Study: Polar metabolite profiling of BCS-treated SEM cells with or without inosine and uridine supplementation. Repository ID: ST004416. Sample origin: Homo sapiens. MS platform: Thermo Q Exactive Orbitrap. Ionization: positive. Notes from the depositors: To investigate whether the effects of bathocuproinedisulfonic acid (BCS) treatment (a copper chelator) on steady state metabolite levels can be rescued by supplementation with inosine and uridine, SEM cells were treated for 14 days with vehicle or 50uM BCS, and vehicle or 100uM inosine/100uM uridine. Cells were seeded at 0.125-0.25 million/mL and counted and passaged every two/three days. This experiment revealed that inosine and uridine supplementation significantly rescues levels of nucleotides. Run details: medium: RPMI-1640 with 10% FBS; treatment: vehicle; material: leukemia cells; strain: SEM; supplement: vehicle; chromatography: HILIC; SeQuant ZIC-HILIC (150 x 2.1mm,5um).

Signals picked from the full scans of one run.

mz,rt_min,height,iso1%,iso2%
152.107,2.62,3.7e5,-,-
896.071,2.62,3.6e5,-,-
121.076,2.62,3.3e5,-,-
848.512,2.62,2.8e5,-,-
658.472,2.62,2.6e5,-,-
367.268,2.62,2.4e5,-,-
253.128,2.64,9.4e5,-,-
556.369,2.64,4.0e5,-,-
745.592,2.64,3.6e5,-,-
538.519,2.64,3.0e5,-,-
778.571,2.66,3.3e5,-,-
725.529,2.66,3.0e5,-,-
153.091,2.68,5.5e5,-,-
125.096,2.68,4.4e5,-,-
402.233,2.68,2.6e5,-,-
124.112,2.70,7.0e5,-,-
270.154,2.70,5.9e5,-,-
270.102,2.70,4.2e5,-,-
586.697,2.70,4.1e5,-,-
717.938,2.70,3.7e5,-,-
144.065,2.70,3.4e5,-,-
155.107,2.70,3.0e5,-,-
181.026,2.72,1.0e6,-,-
89.059,2.72,7.5e5,-,-
863.626,2.72,3.6e5,-,-
104.070,2.72,3.0e5,-,-
461.358,2.74,4.6e5,-,-
331.002,2.74,2.7e5,-,-
333.206,2.76,3.3e5,-,-
163.148,2.76,3.3e5,-,-
692.556,2.76,3.0e5,-,-
181.159,2.76,2.6e5,-,-
368.263,2.76,2.4e5,-,-
206.139,2.78,8.6e5,-,-
130.086,2.78,6.4e5,-,-
138.091,2.78,5.3e5,-,-
298.096,2.78,4.1e5,-,-
119.085,2.78,3.9e5,-,-
444.275,2.78,3.5e5,-,-
426.306,2.78,3.0e5,-,-
